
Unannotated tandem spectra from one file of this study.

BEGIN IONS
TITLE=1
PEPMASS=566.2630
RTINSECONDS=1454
183.1100 9
196.1045 11
321.1007 9
329.1401 15
351.1439 37
352.1470 17
353.1622 11
381.1955 40
382.1981 100
383.1921 15
END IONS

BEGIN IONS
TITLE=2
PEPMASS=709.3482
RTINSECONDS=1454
709.3473 100
END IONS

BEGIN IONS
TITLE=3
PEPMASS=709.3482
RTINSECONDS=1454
108.0821 23
111.0924 10
124.1133 100
125.1125 24
158.0917 9
166.1207 11
172.1086 10
243.1219 9
315.1813 12
574.2743 14
END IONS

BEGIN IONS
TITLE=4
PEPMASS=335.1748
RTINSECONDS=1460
335.1749 100
END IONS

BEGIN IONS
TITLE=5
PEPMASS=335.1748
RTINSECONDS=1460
119.0823 5
137.1158 6
144.0804 6
158.0954 7
171.0999 5
194.0936 8
198.0940 9
211.1275 14
280.1557 5
335.1731 100
END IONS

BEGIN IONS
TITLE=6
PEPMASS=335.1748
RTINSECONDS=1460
110.0961 6
120.0812 5
122.0962 8
170.0970 9
199.0832 7
211.1213 10
277.1266 12
279.1474 7
307.1809 12
335.1729 100
END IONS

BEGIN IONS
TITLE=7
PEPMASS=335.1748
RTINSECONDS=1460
122.0975 13
128.0517 28
144.0827 21
158.0933 41
183.0932 12
196.1044 31
238.1387 11
307.1710 14
317.1618 38
335.1743 100
END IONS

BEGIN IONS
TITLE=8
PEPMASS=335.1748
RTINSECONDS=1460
117.0583 100
121.0933 83
168.0826 40
172.0959 44
185.1161 41
196.1064 45
210.0785 58
247.1102 38
264.9262 50
307.1803 48
END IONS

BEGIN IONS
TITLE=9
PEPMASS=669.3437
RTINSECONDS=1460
669.3430 100
END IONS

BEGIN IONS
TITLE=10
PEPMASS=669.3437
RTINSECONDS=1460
144.0805 4
164.0745 3
170.0982 4
184.0763 4
251.1566 4
281.1667 3
291.1863 3
335.1744 100
336.1790 23
337.1870 4
END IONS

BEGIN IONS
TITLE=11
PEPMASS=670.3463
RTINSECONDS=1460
221.1035 12
222.0950 11
236.1314 12
238.1479 12
334.1961 9
335.1719 100
336.1766 65
337.1802 19
338.1743 7
434.6938 10
END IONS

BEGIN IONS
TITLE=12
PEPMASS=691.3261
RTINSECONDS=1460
691.3253 100
END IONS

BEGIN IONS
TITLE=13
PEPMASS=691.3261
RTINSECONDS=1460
251.0871 2
330.1800 3
357.1566 100
358.1573 30
358.2484 3
359.1435 4
437.8988 2
620.2412 3
655.3522 2
END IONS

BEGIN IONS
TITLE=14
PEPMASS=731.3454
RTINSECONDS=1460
727.3508 1
728.3578 1
729.3597 1
731.3441 100
END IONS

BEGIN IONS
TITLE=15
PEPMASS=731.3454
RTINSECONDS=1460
136.1126 39
293.1406 19
309.1553 29
319.1373 22
320.1492 30
335.1753 87
351.1662 100
352.1723 37
379.1640 93
380.1628 14
END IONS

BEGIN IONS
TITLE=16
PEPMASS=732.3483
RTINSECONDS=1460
210.1108 41
216.0656 100
292.1133 46
335.1721 94
336.1769 77
351.1767 95
352.1619 99
379.1654 83
441.1306 45
454.2042 39
END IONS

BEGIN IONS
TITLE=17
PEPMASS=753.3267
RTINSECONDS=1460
750.3315 1
753.3257 100
END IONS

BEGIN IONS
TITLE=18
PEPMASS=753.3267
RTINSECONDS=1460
269.1259 7
351.1790 5
357.1557 100
357.6528 3
358.1525 11
401.1425 36
402.1420 8
419.1548 27
420.1587 32
421.1591 4
END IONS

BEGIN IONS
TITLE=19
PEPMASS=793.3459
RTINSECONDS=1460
789.3456 1
793.3445 100
END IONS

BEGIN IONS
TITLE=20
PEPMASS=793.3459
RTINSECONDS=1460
136.1105 52
243.0745 15
293.1435 22
294.1308 16
309.1602 18
351.1666 100
352.1729 30
365.1530 14
379.1617 82
380.1658 22
END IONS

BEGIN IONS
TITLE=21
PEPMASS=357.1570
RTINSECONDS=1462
357.1575 100
END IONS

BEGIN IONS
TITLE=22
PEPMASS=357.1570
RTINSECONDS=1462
121.0899 76
144.0773 78
157.0877 91
182.0926 63
197.1100 79
212.0318 100
298.1272 55
302.1668 61
320.6762 70
350.0980 71
END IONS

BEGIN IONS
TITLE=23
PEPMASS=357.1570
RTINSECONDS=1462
116.0742 6
167.0556 40
239.0119 6
310.9458 8
357.1524 100
END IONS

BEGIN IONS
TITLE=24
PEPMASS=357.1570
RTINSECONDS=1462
124.1273 18
247.1478 14
273.1437 75
281.1284 38
320.1847 25
335.1668 25
357.1621 100
END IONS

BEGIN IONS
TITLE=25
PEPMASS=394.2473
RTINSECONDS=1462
394.2482 100
END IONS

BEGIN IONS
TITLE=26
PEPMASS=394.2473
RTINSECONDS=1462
109.1025 31
136.1118 79
188.0688 100
243.0738 29
293.1281 86
309.1573 61
319.1435 30
323.1720 28
351.1676 94
379.1633 77
END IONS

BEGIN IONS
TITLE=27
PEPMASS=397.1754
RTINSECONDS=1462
397.1756 100
END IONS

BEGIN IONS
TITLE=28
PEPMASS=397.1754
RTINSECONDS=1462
136.1110 65
188.0699 80
243.0767 47
293.1310 100
309.1567 80
310.1655 29
319.1403 44
323.1733 30
351.1707 64
379.1634 40
END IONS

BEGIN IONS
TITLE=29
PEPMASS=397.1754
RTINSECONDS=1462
136.1102 91
188.0703 100
243.0744 35
254.0773 22
293.1268 99
319.1346 25
320.1474 20
323.1768 38
351.1706 43
379.1650 43
END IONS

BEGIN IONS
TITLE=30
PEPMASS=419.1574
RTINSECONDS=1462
417.1636 1
419.1584 100
END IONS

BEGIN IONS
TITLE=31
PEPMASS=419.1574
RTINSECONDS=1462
184.0796 18
190.1075 41
247.0868 9
363.1393 8
401.1440 95
402.1448 15
403.0733 17
408.2377 16
419.1570 100
END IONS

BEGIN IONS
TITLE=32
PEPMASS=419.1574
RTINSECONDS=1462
128.0465 60
207.0818 26
218.0294 29
219.0923 51
363.1682 60
401.1544 100
401.3375 31
402.1467 25
END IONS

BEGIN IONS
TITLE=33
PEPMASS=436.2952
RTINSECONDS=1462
436.2964 100
END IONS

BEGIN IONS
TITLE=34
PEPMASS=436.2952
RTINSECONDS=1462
102.1277 100
103.1278 6
END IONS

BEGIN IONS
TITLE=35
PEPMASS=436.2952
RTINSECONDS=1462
102.1268 100
103.1243 13
125.0985 16
144.0808 10
194.1001 11
202.0854 17
235.0833 16
248.1197 16
333.1231 24
408.1761 12
END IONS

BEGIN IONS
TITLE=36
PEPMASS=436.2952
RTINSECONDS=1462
102.0460 2
102.1278 100
103.1321 9
157.0777 2
182.0999 3
284.0813 6
379.1762 4
END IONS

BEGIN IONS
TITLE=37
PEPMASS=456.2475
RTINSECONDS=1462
456.2488 100
END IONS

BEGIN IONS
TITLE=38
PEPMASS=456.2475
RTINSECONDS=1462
128.0484 100
140.0392 33
291.1923 39
317.1211 62
319.1278 32
319.1724 35
323.1703 73
326.1522 43
407.1037 28
421.1313 25
END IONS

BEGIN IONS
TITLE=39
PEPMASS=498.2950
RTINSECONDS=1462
498.2966 100
END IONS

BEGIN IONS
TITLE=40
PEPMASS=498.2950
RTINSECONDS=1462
102.1276 100
103.1298 5
172.0890 6
183.9248 5
201.0835 5
268.1105 2
301.1309 5
307.0552 2
319.1220 4
320.0428 6
END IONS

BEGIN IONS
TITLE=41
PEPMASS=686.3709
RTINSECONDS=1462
685.3746 18
686.3733 100
END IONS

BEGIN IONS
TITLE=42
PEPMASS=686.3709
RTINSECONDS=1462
144.0807 6
224.1350 6
264.1343 6
335.1744 100
336.1740 34
357.1523 30
358.1624 11
416.7221 7
668.3730 9
669.3763 5
END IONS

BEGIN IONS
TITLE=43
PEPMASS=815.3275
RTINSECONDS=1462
815.3311 100
END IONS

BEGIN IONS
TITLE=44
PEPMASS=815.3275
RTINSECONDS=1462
227.0754 3
401.1450 61
402.1460 14
419.1530 100
420.1580 27
421.1666 3
687.2396 2
769.2645 4
786.3206 3
END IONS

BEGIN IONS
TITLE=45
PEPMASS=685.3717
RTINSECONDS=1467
685.3729 100
END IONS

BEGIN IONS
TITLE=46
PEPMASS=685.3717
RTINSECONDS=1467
263.1100 12
265.1696 12
335.1740 56
336.1706 16
357.1462 14
594.0247 13
667.3622 100
668.3694 44
669.3694 11
685.3734 45
END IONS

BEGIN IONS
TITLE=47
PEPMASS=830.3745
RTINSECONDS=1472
830.3740 100
END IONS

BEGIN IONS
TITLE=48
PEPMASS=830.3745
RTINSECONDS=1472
222.0903 10
227.0859 14
352.1519 15
409.1606 9
435.1179 12
798.3444 100
799.3527 83
800.3499 16
801.3372 13
830.3672 46
END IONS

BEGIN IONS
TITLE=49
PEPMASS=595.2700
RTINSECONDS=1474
593.2585 61
595.2693 100
END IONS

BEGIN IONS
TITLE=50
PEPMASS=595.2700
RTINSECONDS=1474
168.0846 34
263.1142 53
265.1250 34
322.1063 43
324.0533 67
359.1413 53
385.2290 35
475.1430 73
577.2497 100
579.2769 36
END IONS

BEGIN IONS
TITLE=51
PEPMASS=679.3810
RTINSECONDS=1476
679.3815 100
END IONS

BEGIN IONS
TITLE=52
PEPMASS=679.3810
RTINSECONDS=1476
145.0851 68
158.0607 55
162.0871 53
187.0731 65
188.1088 71
223.1140 96
256.1475 53
330.7058 54
408.1966 52
552.1987 100
END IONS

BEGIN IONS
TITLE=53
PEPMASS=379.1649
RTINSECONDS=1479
379.1646 100
END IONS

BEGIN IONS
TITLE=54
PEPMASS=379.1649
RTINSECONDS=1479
109.0891 36
120.0796 38
135.1142 27
144.0794 27
168.0636 25
172.0383 22
233.1008 22
261.1040 51
293.1273 100
379.1660 58
END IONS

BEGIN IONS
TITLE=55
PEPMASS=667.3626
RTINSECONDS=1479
667.3632 100
END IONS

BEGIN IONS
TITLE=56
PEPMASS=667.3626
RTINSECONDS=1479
114.0549 5
131.0801 6
182.0920 9
261.1216 6
335.1683 7
336.1700 6
407.1876 6
510.2635 6
610.4150 5
667.3583 100
END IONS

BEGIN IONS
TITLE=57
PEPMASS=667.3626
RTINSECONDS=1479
165.0165 18
207.0896 24
208.1107 12
215.0891 20
254.1726 17
277.1284 12
455.2363 10
610.3016 17
653.3370 12
667.3648 100
END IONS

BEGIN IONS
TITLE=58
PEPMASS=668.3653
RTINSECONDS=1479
108.0734 7
122.0998 8
124.1101 7
158.0910 10
180.1032 7
197.0861 7
277.1359 7
391.1969 7
401.1693 11
668.3633 100
END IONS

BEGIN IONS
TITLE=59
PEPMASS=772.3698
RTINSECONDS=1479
771.3702 5
772.3695 100
END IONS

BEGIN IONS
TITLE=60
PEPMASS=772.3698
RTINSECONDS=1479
130.0650 16
182.1008 13
306.1550 16
363.1653 14
497.2502 16
632.2652 12
754.3578 56
755.3565 17
756.3538 19
772.3639 100
END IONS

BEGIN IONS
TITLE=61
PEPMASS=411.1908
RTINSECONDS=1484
409.1802 3
411.1911 100
END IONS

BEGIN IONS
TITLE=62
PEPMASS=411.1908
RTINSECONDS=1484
108.0762 97
124.0557 100
136.1097 90
183.1085 80
216.0797 78
230.0624 66
248.1225 68
266.1041 69
281.1017 69
305.1344 65
END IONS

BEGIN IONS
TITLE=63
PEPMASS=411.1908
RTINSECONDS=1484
118.0630 100
119.0855 39
120.0867 64
124.0741 84
134.0983 56
148.0728 55
269.0922 81
322.1309 47
349.1508 56
351.1856 53
END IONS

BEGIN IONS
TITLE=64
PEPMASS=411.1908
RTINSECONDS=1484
122.0978 40
136.1197 38
137.1095 39
172.0347 47
188.0641 37
237.1143 32
280.1220 40
293.1265 100
294.1319 36
351.1713 56
END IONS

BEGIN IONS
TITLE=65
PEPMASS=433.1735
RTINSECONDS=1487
433.1721 100
END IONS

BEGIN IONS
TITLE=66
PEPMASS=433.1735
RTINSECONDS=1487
102.1277 100
130.0664 3
204.0772 4
220.0972 3
230.1565 3
232.0758 3
390.0860 3
403.1737 5
403.2305 4
404.1832 5
END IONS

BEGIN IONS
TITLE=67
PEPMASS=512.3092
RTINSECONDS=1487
512.3093 100
END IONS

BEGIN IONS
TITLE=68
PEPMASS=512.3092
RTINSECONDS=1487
102.1280 100
103.1291 21
107.0770 5
126.1230 6
158.0921 6
206.1217 9
239.0143 5
245.0638 5
347.1840 5
357.6535 7
END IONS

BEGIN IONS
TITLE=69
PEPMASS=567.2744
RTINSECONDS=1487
563.2738 18
564.2802 11
565.2621 29
567.2728 100
END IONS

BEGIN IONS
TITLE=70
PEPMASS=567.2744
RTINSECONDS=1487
124.1023 23
130.0651 25
170.0956 21
172.0775 24
337.1566 19
365.1723 39
381.1977 100
382.1981 72
502.1826 21
553.2930 21
END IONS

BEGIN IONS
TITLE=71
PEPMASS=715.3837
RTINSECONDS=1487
715.3839 100
END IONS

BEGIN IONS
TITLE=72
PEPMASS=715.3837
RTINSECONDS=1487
124.1096 40
158.0898 38
159.1000 31
162.1184 48
345.1579 35
347.1701 100
363.1681 73
365.1858 43
666.3531 43
683.3542 51
END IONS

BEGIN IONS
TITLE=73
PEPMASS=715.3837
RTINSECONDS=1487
110.0930 13
121.0832 22
124.1136 100
158.0937 14
187.1282 13
347.1818 36
351.2126 17
487.7668 13
501.2372 26
555.2812 16
END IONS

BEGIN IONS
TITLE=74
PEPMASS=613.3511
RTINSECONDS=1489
613.3520 100
END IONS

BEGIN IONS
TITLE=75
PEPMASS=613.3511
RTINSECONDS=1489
128.0591 36
132.0836 42
136.1137 42
169.0795 40
249.1330 100
251.1548 55
349.1858 34
351.1972 35
367.1782 35
613.3539 86
END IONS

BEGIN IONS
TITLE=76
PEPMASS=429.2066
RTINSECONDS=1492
427.2016 6
429.2068 100
END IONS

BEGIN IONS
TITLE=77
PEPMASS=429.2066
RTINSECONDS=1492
144.0816 48
219.0932 63
249.1343 48
259.1067 41
288.1503 45
373.1415 72
387.1587 61
388.1595 41
401.1696 100
429.2032 44
END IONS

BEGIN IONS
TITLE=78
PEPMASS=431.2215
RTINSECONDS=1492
431.2220 100
END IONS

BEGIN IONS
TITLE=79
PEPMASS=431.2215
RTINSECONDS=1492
127.0542 39
181.0693 34
183.1003 34
258.1037 31
259.1105 31
276.1482 33
387.1599 53
401.1698 100
402.1678 37
431.2189 69
END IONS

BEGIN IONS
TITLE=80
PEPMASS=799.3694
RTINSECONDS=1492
799.3698 100
END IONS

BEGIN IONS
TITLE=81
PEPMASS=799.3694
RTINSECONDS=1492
106.0662 5
137.0755 5
183.1096 5
279.1116 4
319.1323 5
432.1993 5
457.1809 4
682.2936 5
713.3304 4
799.3712 100
END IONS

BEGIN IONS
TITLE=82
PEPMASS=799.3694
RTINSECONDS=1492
218.0955 14
262.1348 28
271.1540 20
312.1184 14
356.1658 16
391.1079 21
445.2256 14
468.2184 15
483.2320 32
799.3580 100
END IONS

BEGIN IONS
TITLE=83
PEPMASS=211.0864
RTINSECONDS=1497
211.0859 100
END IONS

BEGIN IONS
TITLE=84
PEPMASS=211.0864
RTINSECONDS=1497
140.0571 6
141.0548 19
167.0594 34
168.0656 6
169.0735 84
185.0560 45
193.0704 23
193.0981 7
194.0733 43
211.0842 100
END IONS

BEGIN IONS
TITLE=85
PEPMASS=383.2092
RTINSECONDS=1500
383.2097 100
END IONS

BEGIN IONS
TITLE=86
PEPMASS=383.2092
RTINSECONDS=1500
109.0926 15
124.1101 14
158.0953 16
249.0954 14
325.1311 100
326.1403 50
327.1469 20
356.1424 14
362.1508 19
383.2084 75
END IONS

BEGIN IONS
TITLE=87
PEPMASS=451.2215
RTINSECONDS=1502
451.2204 100
END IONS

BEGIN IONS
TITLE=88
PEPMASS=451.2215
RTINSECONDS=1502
127.0511 12
156.0789 8
188.0803 12
234.0878 9
251.1146 12
351.1917 13
377.1856 100
378.1891 33
379.1913 12
419.1899 18
END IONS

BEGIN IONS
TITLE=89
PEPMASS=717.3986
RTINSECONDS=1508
717.3992 100
END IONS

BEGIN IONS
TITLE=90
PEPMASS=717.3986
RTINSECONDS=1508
136.1096 16
242.1396 11
347.1712 46
348.1755 11
365.1763 34
366.1954 12
372.3968 18
685.3689 13
686.3730 13
717.4042 100
END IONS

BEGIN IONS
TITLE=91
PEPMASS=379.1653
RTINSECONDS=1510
379.1645 100
END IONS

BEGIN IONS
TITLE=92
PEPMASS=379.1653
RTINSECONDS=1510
129.0733 30
133.0652 15
170.0597 20
237.0604 14
265.0913 17
273.0974 15
293.1288 100
294.1318 62
319.1469 36
325.1318 23
END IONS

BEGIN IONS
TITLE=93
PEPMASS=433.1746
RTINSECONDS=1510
433.1734 100
END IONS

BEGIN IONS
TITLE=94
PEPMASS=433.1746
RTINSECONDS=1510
102.1266 100
143.0743 45
144.0815 29
171.1240 30
193.0504 37
194.0786 38
199.0972 38
275.1170 31
281.1222 32
334.2088 33
END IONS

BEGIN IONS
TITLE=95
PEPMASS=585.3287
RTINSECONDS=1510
585.3293 100
END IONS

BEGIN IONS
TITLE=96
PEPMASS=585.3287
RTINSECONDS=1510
127.0788 23
152.1426 18
158.0997 18
184.1101 23
245.0841 24
291.1626 21
311.1591 33
335.1742 22
363.1690 100
364.1740 60
END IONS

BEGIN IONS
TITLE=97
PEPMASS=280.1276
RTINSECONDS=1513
280.1283 100
END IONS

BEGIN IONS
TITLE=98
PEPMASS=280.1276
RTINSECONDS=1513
233.1066 13
249.0665 7
250.0880 20
257.0874 75
258.0939 42
265.1054 100
266.0775 17
266.3066 6
273.1065 24
280.1306 65
END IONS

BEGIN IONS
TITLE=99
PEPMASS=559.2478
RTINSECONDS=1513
559.2483 100
END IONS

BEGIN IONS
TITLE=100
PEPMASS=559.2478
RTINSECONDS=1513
138.0621 10
247.1573 9
473.1690 10
500.1592 12
513.1729 10
515.1750 11
529.1989 100
530.2006 64
531.2161 27
559.2400 98
END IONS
